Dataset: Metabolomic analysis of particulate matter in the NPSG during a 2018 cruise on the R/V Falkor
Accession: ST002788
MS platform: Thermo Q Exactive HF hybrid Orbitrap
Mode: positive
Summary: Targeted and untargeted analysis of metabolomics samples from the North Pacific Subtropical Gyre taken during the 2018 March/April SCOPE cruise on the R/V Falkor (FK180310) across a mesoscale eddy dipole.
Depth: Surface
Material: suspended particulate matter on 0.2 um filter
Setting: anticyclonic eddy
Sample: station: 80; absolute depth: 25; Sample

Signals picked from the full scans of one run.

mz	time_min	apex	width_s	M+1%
320.170	12.82	7.6e4	118	-
242.139	12.82	7.2e4	117	-
187.144	12.82	5.8e4	14	-
91.030	12.82	5.0e4	8	-
237.001	12.82	4.5e4	6	-
149.133	12.82	4.4e4	11	-
191.107	12.83	5.1e4	9	-
374.217	12.83	5.1e4	14	-
127.112	12.83	4.8e4	7	-
220.118	12.83	4.8e4	5	-
202.108	12.83	4.6e4	11	-
106.066	12.83	4.5e4	10	-
140.107	12.83	4.5e4	40	-
183.078	12.83	4.5e4	7	-
404.264	12.83	4.3e4	9	-
99.081	12.85	1.2e5	201	-
87.092	12.89	3.7e5	4	-
282.970	12.91	1.2e5	4	-
199.133	12.91	6.3e4	16	-
165.091	12.92	1.6e5	416	-
185.117	12.92	1.2e5	206	-
192.102	12.92	5.6e4	24	-
350.181	12.92	5.6e4	12	-
223.097	12.92	5.2e4	14	-
348.967	12.94	2.7e5	6	30
243.123	12.94	1.3e5	115	-
235.913	12.94	1.3e5	257	-
239.128	12.94	1.3e5	213	-
473.958	12.94	9.3e4	13	-
304.978	12.94	9.1e4	5	-
211.097	12.94	9.1e4	70	-
327.993	12.94	8.9e4	5	-
280.263	12.94	8.9e4	312	-
163.075	12.94	7.7e4	203	-
240.957	12.94	6.6e4	5	-
253.180	12.94	5.3e4	44	-
184.057	12.94	5.0e4	14	-
325.201	12.94	4.6e4	13	-
391.284	12.94	4.3e4	7	-
222.149	12.94	4.3e4	13	-
179.143	12.94	4.2e4	15	-
255.123	12.95	1.1e5	131	-
369.050	12.95	8.8e4	16	-
226.180	12.95	8.6e4	225	-
365.958	12.95	7.8e4	15	-
167.071	12.95	7.1e4	17	-
163.112	12.95	6.2e4	198	-
226.107	12.97	4.5e4	7	-
130.159	12.98	1.2e5	20	-
195.088	12.98	7.3e4	11	-
244.191	12.98	6.2e4	17	-
247.025	13.00	1.1e5	61	-
274.274	13.00	7.6e4	271	-
178.123	13.00	7.5e4	217	-
96.045	13.00	7.0e4	213	-
334.972	13.01	6.0e4	15	-
280.958	13.03	7.7e4	37	-
537.893	13.03	6.8e4	27	-
354.925	13.03	6.8e4	27	-
322.934	13.03	4.8e4	12	-
213.099	13.04	9.2e4	86	-
471.882	13.04	7.8e4	27	-
264.144	13.04	5.0e4	6	-
102.034	13.06	3.2e5	640	-
261.005	13.06	1.6e5	49	-
381.971	13.06	6.9e4	48	-
296.935	13.06	5.7e4	4	-
485.896	13.06	5.6e4	11	-
712.891	13.07	4.9e4	8	-
140.107	13.07	4.7e4	7	-
236.985	13.10	3.2e5	41	-
511.895	13.10	3.0e5	37	33
483.899	13.10	2.7e5	27	-
232.991	13.10	2.4e5	27	-
310.952	13.10	2.1e5	27	-
650.501	13.10	2.0e5	15	55
145.986	13.10	1.9e5	535	-
364.013	13.10	1.8e5	24	-
135.032	13.10	1.7e5	31	-
409.969	13.10	1.4e5	29	-
409.931	13.10	1.2e5	31	-
278.012	13.10	1.1e5	33	-
875.444	13.10	9.1e4	8	-
690.971	13.10	8.7e4	24	-
463.925	13.10	8.6e4	45	-
266.223	13.10	8.4e4	32	-
209.154	13.10	6.0e4	192	-
882.485	13.10	5.7e4	5	-
701.956	13.10	5.3e4	5	-
700.861	13.12	2.7e5	32	-
368.905	13.12	2.3e5	32	-
249.020	13.12	2.2e5	25	-
766.493	13.12	2.1e5	11	-
713.888	13.12	2.0e5	25	-
250.026	13.12	2.0e5	27	-
880.488	13.12	1.9e5	14	-
294.938	13.12	1.8e5	38	-
814.902	13.12	1.7e5	25	-
535.895	13.12	1.6e5	29	-
702.856	13.12	1.5e5	34	-
813.905	13.12	1.2e5	25	-
335.964	13.12	1.0e5	38	-
817.850	13.12	1.0e5	29	-
535.506	13.12	1.0e5	12	-
610.863	13.12	8.6e4	30	-
321.984	13.12	6.6e4	16	-
337.999	13.12	5.4e4	6	-
142.939	13.13	3.3e5	6	-
482.966	13.13	2.9e5	26	-
597.959	13.13	2.8e5	28	-
712.953	13.13	1.8e5	24	-
711.991	13.13	1.0e5	23	-
827.945	13.13	1.0e5	24	-
584.813	13.13	9.2e4	33	-
816.949	13.13	7.0e4	14	-
89.071	13.13	5.4e4	6	-
699.907	13.15	2.9e5	25	-
122.547	13.15	2.9e5	37	-
111.039	13.15	2.8e5	40	-
345.989	13.15	1.7e5	26	-
596.997	13.15	1.0e5	25	-
205.001	13.15	9.5e4	43	-
251.916	13.15	7.7e4	28	-
765.994	13.15	7.1e4	6	-
165.127	13.15	5.7e4	10	-
73.532	13.16	1.9e5	50	-
683.830	13.16	1.2e5	29	-
512.843	13.16	8.8e4	36	-
514.876	13.16	6.7e4	9	-
133.101	13.16	6.1e4	7	-
765.494	13.17	2.5e5	18	-
584.913	13.17	2.4e5	25	-
815.855	13.17	1.6e5	29	-
881.487	13.17	1.2e5	16	-
585.863	13.17	1.2e5	29	-
828.881	13.17	1.0e5	16	-
826.984	13.17	7.9e4	7	-
701.859	13.17	7.3e4	29	-
252.965	13.19	3.0e5	34	-
370.939	13.19	2.6e5	29	-
461.928	13.19	2.3e5	38	36
395.950	13.19	2.0e5	29	-
295.976	13.19	1.8e5	36	-
577.973	13.19	1.3e5	20	-
568.836	13.19	1.3e5	36	-
626.889	13.19	1.1e5	26	-
579.871	13.19	8.8e4	28	-
462.979	13.19	7.3e4	16	-
220.971	13.19	6.7e4	59	-
270.975	13.19	5.8e4	13	-
826.885	13.21	2.1e5	24	-
609.863	13.21	2.1e5	33	-
134.025	13.21	1.4e5	31	-
464.877	13.21	1.3e5	29	-
134.027	13.21	1.3e5	29	-
678.887	13.21	1.3e5	24	-
699.808	13.21	1.1e5	31	-
498.863	13.21	9.6e4	35	-
716.836	13.21	8.9e4	24	-
95.546	13.21	7.1e4	29	-
263.994	13.21	6.1e4	36	-
242.139	13.21	5.6e4	6	-
469.918	13.22	3.8e5	28	-
468.922	13.22	3.6e5	29	-
251.991	13.22	3.4e5	70	-
296.972	13.22	3.0e5	33	-
598.893	13.22	2.1e5	26	-
513.894	13.22	1.5e5	35	-
124.084	13.22	1.5e5	442	-
625.840	13.22	1.4e5	29	-
369.943	13.22	1.4e5	29	-
512.878	13.22	1.3e5	21	-
374.932	13.22	9.7e4	22	-
798.824	13.22	9.5e4	25	-
194.085	13.22	9.1e4	129	-
570.833	13.22	7.7e4	16	-
254.962	13.22	7.3e4	24	-
767.491	13.22	6.5e4	10	-
370.902	13.22	6.1e4	8	-
299.149	13.22	5.4e4	8	-
227.291	13.22	5.4e4	11	-
175.112	13.22	5.1e4	10	-
712.891	13.22	5.1e4	4	-
198.149	13.22	5.0e4	4	-
611.860	13.24	1.3e5	24	-
177.948	13.24	1.2e5	57	-
279.961	13.24	7.8e4	44	-
95.049	13.24	6.8e4	20	-
479.902	13.24	5.9e4	9	-
553.870	13.24	5.5e4	13	-
341.196	13.24	5.2e4	5	-
510.846	13.25	2.5e5	36	-
336.001	13.25	2.1e5	38	-
195.138	13.25	1.6e5	225	-
295.988	13.25	1.5e5	28	-
179.981	13.25	1.1e5	44	-
340.944	13.25	8.1e4	61	-
228.159	13.25	5.7e4	12	-
225.148	13.25	5.1e4	6	-
178.123	13.25	4.7e4	21	-
141.007	13.27	2.1e5	102	-
551.873	13.27	1.6e5	34	-
264.031	13.27	9.4e4	58	-
563.893	13.27	8.8e4	22	-
423.899	13.27	7.9e4	36	-
167.071	13.27	7.5e4	49	-
115.557	13.27	6.8e4	37	-
195.088	13.27	6.4e4	4	-
294.991	13.28	9.3e4	34	-
628.886	13.28	6.1e4	12	-
222.149	13.31	5.0e4	10	-
220.024	13.33	1.3e5	39	-
171.149	13.34	1.9e5	671	-
436.879	13.34	1.3e5	51	-
195.102	13.34	1.1e5	398	-
235.938	13.34	5.6e4	19	-
161.970	13.36	2.4e5	61	-
332.207	13.36	5.3e4	6	-
193.122	13.37	1.5e5	443	-
261.997	13.37	1.3e5	49	-
180.102	13.37	1.0e5	266	-
267.159	13.37	9.0e4	145	-
210.112	13.37	8.3e4	286	-
163.112	13.37	7.3e4	24	-
244.191	13.37	5.7e4	12	-
209.154	13.37	4.5e4	6	-
241.003	13.39	1.5e5	46	-
225.112	13.39	1.4e5	172	-
223.133	13.39	9.1e4	279	-
195.088	13.39	8.6e4	50	-
161.096	13.39	7.9e4	61	-
212.212	13.39	6.4e4	8	-
154.123	13.39	5.3e4	100	-
227.292	13.39	4.7e4	6	-
237.149	13.40	9.0e4	105	-
95.546	13.40	6.2e4	28	-
320.989	13.40	5.9e4	16	-
177.054	13.40	5.4e4	15	-
98.069	13.40	5.3e4	10	-
341.196	13.42	7.9e4	9	-
239.164	13.42	6.2e4	29	-
214.144	13.42	5.4e4	16	-
251.164	13.42	4.9e4	8	-
251.985	13.43	1.1e5	63	-
156.984	13.43	6.0e4	21	-
246.028	13.46	1.6e5	59	-
386.931	13.46	1.4e5	52	-
170.089	13.46	7.4e4	188	-
98.097	13.46	7.0e4	24	-
196.097	13.46	5.9e4	13	-
225.148	13.46	4.9e4	5	-
242.139	13.46	4.9e4	12	-
404.987	13.48	1.1e5	55	-
159.017	13.48	8.2e4	99	-
108.081	13.48	6.0e4	12	-
322.934	13.48	6.0e4	37	-
269.175	13.48	5.6e4	4	-
438.912	13.48	5.3e4	5	-
198.149	13.48	4.8e4	13	-
325.201	13.48	4.6e4	12	-
379.938	13.51	1.3e5	61	-
95.049	13.51	6.9e4	10	-
241.155	13.51	6.0e4	5	-
196.133	13.51	5.6e4	8	-
137.060	13.51	5.6e4	17	-
299.149	13.51	5.2e4	6	-
192.102	13.55	6.6e4	21	-
297.170	13.55	4.9e4	5	-
94.546	13.58	3.5e5	16	-
240.957	13.60	3.7e5	4	-
179.010	13.60	3.5e5	4	-
103.051	13.60	3.4e5	8	-
86.061	13.60	3.4e5	4	-
235.950	13.60	3.1e5	4	-
126.066	13.60	3.0e5	4	-
69.045	13.60	3.0e5	4	-
117.103	13.60	2.8e5	6	-
111.056	13.60	2.5e5	5	-
338.924	13.60	2.4e5	4	-
297.898	13.60	2.1e5	5	-
109.076	13.60	1.9e5	5	-
585.877	13.60	1.7e5	8	-
122.071	13.60	1.7e5	5	-
84.056	13.60	1.6e5	5	-
152.082	13.60	1.6e5	5	-
299.931	13.60	1.5e5	7	-
242.990	13.60	1.5e5	6	-
266.006	13.60	1.5e5	17	-
166.098	13.60	1.4e5	6	-
442.883	13.60	1.3e5	18	-
499.824	13.60	1.1e5	8	-
139.086	13.60	1.0e5	7	-
104.082	13.60	9.9e4	12	-
128.071	13.60	9.0e4	15	-
412.891	13.60	8.9e4	13	-
123.092	13.60	8.7e4	48	-
90.092	13.61	1.6e5	6	-
486.860	13.61	8.8e4	13	-
165.113	13.61	5.0e4	6	-
400.912	13.63	9.6e4	58	-
285.170	13.63	8.9e4	304	-
225.148	13.63	5.7e4	80	-
191.107	13.63	5.6e4	7	-
213.112	13.66	1.2e5	409	-
95.049	13.67	8.0e4	17	-
302.160	13.67	6.8e4	160	-
147.117	13.67	6.5e4	125	-
360.202	13.67	5.2e4	7	-
363.960	13.69	2.3e5	62	-
241.143	13.69	1.3e5	277	-
115.557	13.69	7.0e4	9	-
273.133	13.69	6.5e4	28	-
113.096	13.69	5.9e4	10	-
423.899	13.69	4.9e4	7	-
260.149	13.70	1.1e5	312	-
245.139	13.70	5.8e4	59	-
315.180	13.70	5.3e4	18	-
94.546	13.72	3.3e5	18	-
218.139	13.72	7.7e4	243	-
133.101	13.72	6.7e4	163	-
199.133	13.72	6.1e4	116	-
209.154	13.72	5.1e4	43	-
184.181	13.72	4.9e4	7	-
225.980	13.73	2.8e5	4	-
98.060	13.73	9.0e4	64	-
228.196	13.75	1.5e5	535	-
181.086	13.75	1.2e5	376	-
266.223	13.75	8.2e4	39	-
136.076	13.75	8.1e4	597	-
316.176	13.75	7.5e4	35	-
197.154	13.75	7.2e4	253	-
341.196	13.75	6.6e4	45	-
98.069	13.75	6.1e4	73	-
192.102	13.75	5.7e4	9	-
138.055	13.75	5.2e4	15	-
313.165	13.75	5.1e4	14	-
348.967	13.76	3.0e5	33	32
299.981	13.76	2.6e5	29	-
276.196	13.76	2.1e5	481	-
179.107	13.76	2.0e5	410	-
197.117	13.76	1.6e5	467	-
213.149	13.76	1.1e5	146	-
110.060	13.76	9.3e4	292	-
187.097	13.76	9.1e4	143	-
364.962	13.76	8.0e4	60	-
228.123	13.76	6.5e4	230	-
242.139	13.76	6.3e4	130	-
301.978	13.76	5.7e4	11	-
306.155	13.76	5.4e4	67	-
177.091	13.76	5.3e4	70	-
282.279	13.78	3.2e5	218	21
199.097	13.78	1.4e5	197	-
473.958	13.78	1.1e5	28	-
196.133	13.78	6.8e4	107	-
251.164	13.78	4.7e4	6	-
157.086	13.79	1.4e5	365	-
135.081	13.79	9.3e4	209	-
190.108	13.79	8.8e4	199	-
365.958	13.79	8.1e4	41	-
129.091	13.79	8.0e4	194	-
121.065	13.79	7.8e4	138	-
264.144	13.79	7.5e4	230	-
169.050	13.79	7.3e4	174	-
223.023	13.79	5.9e4	24	-
325.201	13.79	5.8e4	16	-
297.170	13.79	5.7e4	68	-
175.112	13.79	4.4e4	7	-
146.081	13.81	8.2e4	183	-
224.128	13.81	5.6e4	113	-
374.217	13.81	5.5e4	14	-
172.097	13.81	5.3e4	31	-
244.975	13.82	7.5e4	27	-
286.967	13.82	7.5e4	34	-
299.149	13.82	5.5e4	36	-
221.117	13.82	4.7e4	12	-
183.102	13.84	3.7e5	523	12
94.546	13.84	3.6e5	16	-
260.988	13.84	9.9e4	55	-
259.118	13.84	4.9e4	8	-
169.046	13.84	4.4e4	15	-
292.139	13.84	4.4e4	11	-
258.955	13.85	1.7e5	36	-
119.086	13.85	1.2e5	417	-
297.049	13.85	4.8e4	14	-
243.978	13.87	6.1e4	32	-
229.107	13.87	5.7e4	24	-
253.180	13.87	4.7e4	60	-
201.112	13.88	9.6e4	309	-
143.004	13.88	8.7e4	109	-
311.185	13.90	7.3e4	237	-
364.945	13.90	5.5e4	11	-
277.199	13.90	5.1e4	12	-
95.546	13.90	4.9e4	9	-
182.045	13.90	4.6e4	5	-
143.070	13.90	4.5e4	8	-
242.977	13.91	2.2e5	53	-
327.993	13.91	1.1e5	39	-
304.978	13.91	1.0e5	46	-
169.122	13.91	8.7e4	130	-
151.075	13.91	8.4e4	111	-
